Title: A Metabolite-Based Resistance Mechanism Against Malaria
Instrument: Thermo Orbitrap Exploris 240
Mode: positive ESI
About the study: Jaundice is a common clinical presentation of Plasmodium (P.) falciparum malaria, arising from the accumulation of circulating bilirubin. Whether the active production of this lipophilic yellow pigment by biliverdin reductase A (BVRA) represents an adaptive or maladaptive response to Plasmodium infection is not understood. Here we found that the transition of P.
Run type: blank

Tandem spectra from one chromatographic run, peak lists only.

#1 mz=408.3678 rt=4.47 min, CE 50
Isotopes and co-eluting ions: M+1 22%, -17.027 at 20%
msms = [(57.642, 712), (62.837, 775), (64.498, 758), (74.875, 861), (86.596, 772), (94.431, 765), (102.774, 852), (119.457, 819), (164.524, 921), (218.582, 841), (343.805, 999)]

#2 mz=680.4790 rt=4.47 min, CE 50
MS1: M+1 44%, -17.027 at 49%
msms = [(81.513, 792), (217.576, 800), (229.510, 944), (659.810, 999)]

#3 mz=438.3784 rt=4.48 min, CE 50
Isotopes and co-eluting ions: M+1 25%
msms = [(82.584, 709), (89.060, 999), (95.574, 728), (130.634, 717), (144.152, 767), (314.164, 804)]

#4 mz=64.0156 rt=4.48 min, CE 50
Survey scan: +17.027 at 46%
msms = [(41.092, 843), (41.149, 787), (41.722, 899), (46.478, 930), (55.891, 999), (61.733, 905)]

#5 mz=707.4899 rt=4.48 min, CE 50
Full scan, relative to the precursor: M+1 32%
msms = [(174.718, 999), (262.575, 900), (294.973, 840), (418.076, 896), (534.727, 933)]

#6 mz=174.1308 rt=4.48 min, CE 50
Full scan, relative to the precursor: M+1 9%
msms = [(47.061, 805), (49.370, 844), (56.675, 763), (81.378, 849), (133.997, 757), (136.299, 892), (139.665, 719), (141.555, 825), (148.213, 999)]

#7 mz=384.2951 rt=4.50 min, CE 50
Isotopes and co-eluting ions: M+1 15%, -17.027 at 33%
msms = [(59.049, 999), (72.051, 880), (132.094, 935), (313.288, 900)]

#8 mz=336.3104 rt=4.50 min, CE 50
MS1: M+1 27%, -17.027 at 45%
msms = [(51.979, 945), (75.928, 983), (180.207, 984), (246.750, 999)]

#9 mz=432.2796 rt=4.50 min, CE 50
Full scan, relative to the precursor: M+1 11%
msms = [(87.779, 998), (89.060, 969), (116.745, 914), (204.875, 942), (219.850, 999)]

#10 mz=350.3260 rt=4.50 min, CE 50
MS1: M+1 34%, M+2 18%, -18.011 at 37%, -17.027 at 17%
msms = [(53.634, 932), (75.729, 740), (82.505, 755), (102.814, 872), (110.433, 776), (131.194, 999), (147.315, 869), (169.747, 766), (176.973, 794), (191.339, 846)]

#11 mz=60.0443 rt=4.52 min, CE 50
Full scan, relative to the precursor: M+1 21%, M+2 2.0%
msms = [(43.018, 362), (60.044, 999)]

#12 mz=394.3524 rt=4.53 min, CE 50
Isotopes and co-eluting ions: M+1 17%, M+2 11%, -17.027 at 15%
msms = [(56.081, 584), (89.060, 760), (134.096, 999), (323.257, 797)]

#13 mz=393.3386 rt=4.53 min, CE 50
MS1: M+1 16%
msms = [(57.317, 181), (164.584, 195), (317.809, 178), (322.251, 999), (347.795, 218)]

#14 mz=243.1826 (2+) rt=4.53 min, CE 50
msms = [(58.334, 792), (88.668, 826), (151.457, 742), (367.185, 999)]

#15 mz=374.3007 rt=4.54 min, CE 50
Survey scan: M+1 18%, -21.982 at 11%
msms = [(56.360, 811), (59.708, 842), (60.158, 911), (98.472, 999), (105.495, 905)]

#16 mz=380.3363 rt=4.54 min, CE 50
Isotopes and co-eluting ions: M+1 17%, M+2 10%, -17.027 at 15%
msms = [(57.315, 777), (91.377, 793), (93.676, 868), (107.781, 999), (324.596, 860)]

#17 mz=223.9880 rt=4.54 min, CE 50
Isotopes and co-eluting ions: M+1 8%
msms = [(50.583, 799), (59.947, 859), (70.351, 999), (71.973, 751), (86.106, 767), (111.824, 837), (158.792, 724)]

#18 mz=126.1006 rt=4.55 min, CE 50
msms = [(40.548, 139), (60.739, 139), (78.693, 168), (109.074, 378), (123.728, 150), (126.101, 999)]

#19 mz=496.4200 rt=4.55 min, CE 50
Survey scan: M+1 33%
msms = [(85.831, 763), (89.060, 999), (90.514, 883), (94.138, 761), (102.358, 739), (163.631, 919), (287.935, 859)]

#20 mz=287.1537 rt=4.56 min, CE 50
msms = [(97.005, 544), (177.068, 999), (180.081, 908), (237.119, 240)]

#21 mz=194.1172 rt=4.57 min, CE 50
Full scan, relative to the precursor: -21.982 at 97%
msms = [(58.065, 314), (107.050, 250), (135.044, 999), (194.117, 599)]

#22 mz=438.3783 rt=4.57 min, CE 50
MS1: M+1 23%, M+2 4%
msms = [(89.059, 999), (101.072, 757), (116.836, 835), (236.274, 975), (339.652, 923), (353.401, 913)]

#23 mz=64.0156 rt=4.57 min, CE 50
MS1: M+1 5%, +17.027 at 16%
msms = [(40.590, 999), (50.973, 814), (56.508, 866)]

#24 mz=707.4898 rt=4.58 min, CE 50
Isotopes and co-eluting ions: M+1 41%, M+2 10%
msms = [(81.478, 696), (107.430, 807), (151.669, 999), (219.668, 812), (228.404, 685)]

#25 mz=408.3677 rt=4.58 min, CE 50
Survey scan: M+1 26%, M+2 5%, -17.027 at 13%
msms = [(54.628, 999), (155.312, 964), (324.109, 869), (348.742, 933)]

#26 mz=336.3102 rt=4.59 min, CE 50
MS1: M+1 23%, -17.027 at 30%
msms = [(56.292, 956), (62.605, 796), (83.889, 772), (86.943, 767), (112.617, 828), (135.051, 999), (157.505, 835), (230.335, 875), (281.438, 767)]

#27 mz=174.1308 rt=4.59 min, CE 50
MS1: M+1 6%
msms = [(46.002, 632), (56.543, 600), (94.919, 676), (116.186, 727), (132.779, 694), (174.130, 999)]

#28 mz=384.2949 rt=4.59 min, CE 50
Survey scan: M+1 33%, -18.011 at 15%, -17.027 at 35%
msms = [(59.049, 999), (81.758, 811), (152.027, 796)]

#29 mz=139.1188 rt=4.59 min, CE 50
msms = [(88.890, 147), (92.110, 701), (121.040, 355), (139.123, 999)]

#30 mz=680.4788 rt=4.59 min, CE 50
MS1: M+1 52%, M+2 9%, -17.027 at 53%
msms = [(94.987, 830), (105.854, 999), (106.906, 933), (241.081, 891), (287.724, 841), (386.406, 935)]

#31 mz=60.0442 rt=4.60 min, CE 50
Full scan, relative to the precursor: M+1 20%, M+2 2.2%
msms = [(43.018, 368), (60.044, 999)]

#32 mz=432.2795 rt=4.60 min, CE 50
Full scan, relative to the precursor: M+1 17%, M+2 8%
msms = [(56.908, 795), (75.217, 833), (90.402, 859), (94.077, 867), (110.783, 860), (113.131, 815), (398.576, 999)]

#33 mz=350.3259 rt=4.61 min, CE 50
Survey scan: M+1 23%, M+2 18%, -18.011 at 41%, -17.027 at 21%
msms = [(50.956, 948), (60.338, 999), (99.477, 939), (121.580, 983), (129.265, 831)]

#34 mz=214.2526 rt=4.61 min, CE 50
msms = [(49.364, 452), (57.297, 490), (119.240, 474), (158.869, 436), (214.252, 999)]

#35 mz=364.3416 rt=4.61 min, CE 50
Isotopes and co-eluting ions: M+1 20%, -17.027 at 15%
msms = [(63.186, 821), (131.207, 847), (133.035, 838), (310.928, 999)]

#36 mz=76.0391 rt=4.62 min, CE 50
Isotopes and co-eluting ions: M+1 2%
msms = [(68.276, 267), (76.040, 999)]

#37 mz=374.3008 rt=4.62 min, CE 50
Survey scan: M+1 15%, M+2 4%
msms = [(62.549, 909), (68.471, 890), (84.475, 812), (112.575, 870), (118.604, 918), (166.539, 758), (292.492, 999)]

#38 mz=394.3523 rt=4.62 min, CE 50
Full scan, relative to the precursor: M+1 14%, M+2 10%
msms = [(51.987, 644), (73.118, 641), (89.060, 999), (131.701, 689)]

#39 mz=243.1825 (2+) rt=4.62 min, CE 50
msms = [(102.091, 999), (110.821, 791), (307.013, 723), (345.976, 874)]

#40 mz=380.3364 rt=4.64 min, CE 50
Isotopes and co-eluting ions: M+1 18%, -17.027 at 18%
msms = [(54.161, 700), (119.191, 897), (129.881, 753), (137.037, 999), (187.732, 743), (261.948, 735)]

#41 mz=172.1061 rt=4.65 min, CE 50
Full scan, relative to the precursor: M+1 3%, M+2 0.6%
msms = [(109.074, 98), (126.101, 999)]

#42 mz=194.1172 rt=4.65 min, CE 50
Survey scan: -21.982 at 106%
msms = [(99.638, 178), (107.049, 296), (135.044, 999), (194.117, 410)]

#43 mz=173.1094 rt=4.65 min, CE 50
msms = [(55.018, 419), (59.974, 373), (126.101, 615), (127.105, 999)]

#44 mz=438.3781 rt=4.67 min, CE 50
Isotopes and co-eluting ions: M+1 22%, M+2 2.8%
msms = [(52.198, 852), (56.913, 979), (79.434, 915), (89.060, 999), (102.566, 961), (111.319, 880), (309.058, 799)]

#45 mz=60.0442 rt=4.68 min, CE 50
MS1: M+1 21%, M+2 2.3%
msms = [(43.018, 317), (60.044, 999)]

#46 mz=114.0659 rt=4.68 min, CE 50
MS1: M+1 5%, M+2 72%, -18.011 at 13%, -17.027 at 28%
msms = [(44.049, 943), (114.066, 999)]

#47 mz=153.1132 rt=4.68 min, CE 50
msms = [(46.221, 874), (48.523, 999), (59.484, 971), (68.171, 910), (79.275, 946), (99.022, 943)]

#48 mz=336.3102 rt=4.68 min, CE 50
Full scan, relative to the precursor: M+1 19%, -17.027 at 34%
msms = [(91.911, 931), (151.958, 999), (237.008, 940)]

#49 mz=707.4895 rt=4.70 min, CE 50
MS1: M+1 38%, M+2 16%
msms = [(113.134, 935), (123.923, 866), (150.931, 869), (164.899, 921), (197.777, 962), (335.845, 925), (397.336, 861), (430.786, 996), (461.841, 867), (480.851, 854), (515.275, 998), (560.988, 999), (658.672, 882), (686.062, 960)]

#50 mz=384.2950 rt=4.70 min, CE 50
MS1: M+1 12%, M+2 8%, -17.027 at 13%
msms = [(50.674, 611), (59.049, 999), (147.441, 763), (199.581, 761), (348.489, 752)]

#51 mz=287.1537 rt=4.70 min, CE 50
msms = [(97.005, 398), (149.822, 301), (177.068, 999), (180.081, 742), (201.788, 245), (265.901, 273)]

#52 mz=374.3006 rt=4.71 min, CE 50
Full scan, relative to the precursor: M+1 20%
msms = [(82.783, 763), (92.536, 999), (102.206, 845), (153.894, 789), (228.228, 731), (262.234, 823), (278.499, 979)]

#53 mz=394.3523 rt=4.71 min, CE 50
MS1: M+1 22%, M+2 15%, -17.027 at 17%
msms = [(62.664, 968), (77.175, 823), (90.050, 800), (98.756, 795), (152.442, 848), (160.557, 881), (323.252, 999)]

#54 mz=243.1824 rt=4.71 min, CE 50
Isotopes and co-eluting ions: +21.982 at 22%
msms = [(52.954, 799), (62.735, 773), (75.775, 987), (102.091, 999), (124.191, 835), (193.204, 965)]

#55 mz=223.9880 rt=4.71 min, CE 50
msms = [(73.020, 865), (77.554, 824), (160.111, 999), (178.942, 948)]

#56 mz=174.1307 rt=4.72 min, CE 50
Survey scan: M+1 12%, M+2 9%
msms = [(50.544, 896), (56.369, 996), (113.462, 999), (121.927, 873), (122.370, 790), (174.130, 934)]

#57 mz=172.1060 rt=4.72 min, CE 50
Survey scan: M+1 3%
msms = [(109.074, 108), (126.101, 999)]

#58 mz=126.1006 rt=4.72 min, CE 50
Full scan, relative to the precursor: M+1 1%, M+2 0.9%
msms = [(45.859, 34), (99.090, 85), (101.275, 30), (103.476, 26), (109.074, 390), (126.101, 999)]

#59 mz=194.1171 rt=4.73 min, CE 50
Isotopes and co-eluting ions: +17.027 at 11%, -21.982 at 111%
msms = [(45.938, 230), (52.329, 173), (59.297, 187), (72.736, 176), (89.373, 200), (102.210, 185), (135.044, 999), (194.118, 563)]

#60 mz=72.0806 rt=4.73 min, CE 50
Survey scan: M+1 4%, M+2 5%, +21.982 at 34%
msms = [(48.071, 158), (72.081, 999)]

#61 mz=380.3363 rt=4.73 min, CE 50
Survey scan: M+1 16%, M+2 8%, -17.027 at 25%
msms = [(55.970, 999), (60.207, 842), (100.480, 833), (114.481, 920), (327.506, 897)]

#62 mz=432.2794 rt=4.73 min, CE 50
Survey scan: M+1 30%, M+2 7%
msms = [(57.947, 778), (73.106, 894), (89.060, 886), (267.972, 999), (304.755, 768)]

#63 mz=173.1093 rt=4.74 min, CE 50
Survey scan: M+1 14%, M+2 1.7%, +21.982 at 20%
msms = [(61.885, 191), (66.238, 214), (74.364, 173), (122.372, 185), (126.101, 475), (127.104, 999), (153.674, 193)]

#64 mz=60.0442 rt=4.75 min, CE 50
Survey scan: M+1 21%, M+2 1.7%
msms = [(42.034, 13), (43.018, 302), (60.044, 999)]

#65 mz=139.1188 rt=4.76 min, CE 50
msms = [(46.064, 61), (47.053, 126), (92.110, 999), (139.123, 240)]

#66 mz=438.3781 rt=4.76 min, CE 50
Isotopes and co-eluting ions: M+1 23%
msms = [(52.623, 602), (61.520, 503), (66.508, 496), (73.930, 489), (89.060, 999), (113.181, 546), (122.597, 490), (293.710, 508)]

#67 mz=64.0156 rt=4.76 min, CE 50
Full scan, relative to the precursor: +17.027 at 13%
msms = [(40.620, 999), (55.788, 837)]

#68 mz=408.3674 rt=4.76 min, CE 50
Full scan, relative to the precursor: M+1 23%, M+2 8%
msms = [(65.286, 999), (76.715, 840), (85.371, 967), (272.482, 947)]

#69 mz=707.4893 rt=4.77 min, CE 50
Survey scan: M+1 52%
msms = [(129.020, 877), (182.665, 865), (184.495, 816), (262.614, 780), (344.279, 933), (651.593, 999)]

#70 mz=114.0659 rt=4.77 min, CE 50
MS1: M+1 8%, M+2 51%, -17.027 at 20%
msms = [(44.050, 641), (114.066, 999)]

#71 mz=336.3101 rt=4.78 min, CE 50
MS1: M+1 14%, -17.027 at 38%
msms = [(59.560, 775), (65.165, 861), (79.630, 750), (79.738, 763), (228.434, 999), (245.277, 793)]

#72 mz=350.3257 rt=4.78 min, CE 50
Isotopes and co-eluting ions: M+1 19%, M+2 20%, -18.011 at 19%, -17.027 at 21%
msms = [(70.429, 907), (74.143, 999), (79.201, 897), (93.681, 963), (105.027, 928)]

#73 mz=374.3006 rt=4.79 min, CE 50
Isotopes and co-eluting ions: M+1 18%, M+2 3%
msms = [(50.987, 844), (57.925, 899), (133.822, 989), (142.120, 971), (225.174, 999)]

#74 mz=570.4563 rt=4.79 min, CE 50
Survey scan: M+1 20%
msms = [(89.060, 951), (157.121, 999), (303.222, 873), (377.807, 873)]

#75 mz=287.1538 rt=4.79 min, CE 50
msms = [(97.005, 403), (135.021, 403), (177.067, 912), (180.081, 999)]

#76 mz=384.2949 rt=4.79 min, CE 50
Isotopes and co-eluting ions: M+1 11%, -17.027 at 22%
msms = [(50.335, 878), (56.082, 912), (81.268, 999), (86.957, 891), (95.507, 905), (308.297, 944)]

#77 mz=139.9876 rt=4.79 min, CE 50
msms = [(64.420, 793), (116.972, 999), (133.391, 827)]

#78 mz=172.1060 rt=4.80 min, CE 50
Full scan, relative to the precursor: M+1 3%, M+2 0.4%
msms = [(109.074, 98), (126.101, 999)]

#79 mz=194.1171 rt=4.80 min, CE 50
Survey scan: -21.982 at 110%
msms = [(58.065, 463), (65.941, 295), (135.044, 999), (169.979, 278), (194.118, 822)]

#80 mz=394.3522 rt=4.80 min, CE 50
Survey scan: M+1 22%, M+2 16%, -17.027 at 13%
msms = [(69.559, 761), (81.434, 633), (121.615, 633), (203.015, 691), (394.347, 999)]

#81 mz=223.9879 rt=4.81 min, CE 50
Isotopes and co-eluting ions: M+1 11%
msms = [(51.353, 954), (58.663, 927), (94.098, 854), (107.981, 970), (139.579, 905), (153.491, 999)]

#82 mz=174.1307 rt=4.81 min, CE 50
msms = [(60.600, 520), (78.522, 597), (117.301, 639), (126.101, 999), (160.642, 650), (174.131, 819)]

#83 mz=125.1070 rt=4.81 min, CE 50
msms = [(83.061, 188), (125.108, 999)]

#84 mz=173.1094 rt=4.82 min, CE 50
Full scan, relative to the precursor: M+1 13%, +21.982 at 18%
msms = [(41.284, 125), (54.107, 156), (86.038, 127), (88.572, 150), (101.579, 139), (126.101, 536), (127.105, 999)]

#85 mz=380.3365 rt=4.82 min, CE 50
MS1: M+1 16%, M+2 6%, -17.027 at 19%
msms = [(62.317, 835), (76.599, 946), (130.970, 822), (307.732, 999), (322.146, 870)]

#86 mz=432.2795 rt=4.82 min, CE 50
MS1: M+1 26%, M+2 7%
msms = [(56.153, 996), (61.561, 834), (81.970, 999)]

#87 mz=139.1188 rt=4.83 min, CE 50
msms = [(47.053, 139), (92.110, 999), (139.121, 105)]

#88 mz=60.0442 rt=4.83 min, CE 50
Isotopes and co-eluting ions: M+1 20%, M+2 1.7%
msms = [(42.034, 16), (43.018, 357), (60.044, 999)]

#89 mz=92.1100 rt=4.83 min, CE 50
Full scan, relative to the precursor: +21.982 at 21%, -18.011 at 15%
msms = [(44.049, 212), (46.064, 453), (47.053, 999), (92.110, 538)]

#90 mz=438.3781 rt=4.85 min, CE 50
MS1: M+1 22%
msms = [(57.694, 613), (71.857, 651), (77.209, 521), (89.060, 999), (405.269, 779)]

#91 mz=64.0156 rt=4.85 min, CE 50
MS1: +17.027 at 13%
msms = [(40.220, 863), (40.618, 770), (42.655, 783), (43.405, 896), (43.833, 872), (46.298, 999), (46.631, 824), (47.874, 794), (48.777, 844), (50.005, 944), (54.840, 949), (55.355, 795), (58.267, 814), (61.014, 786)]
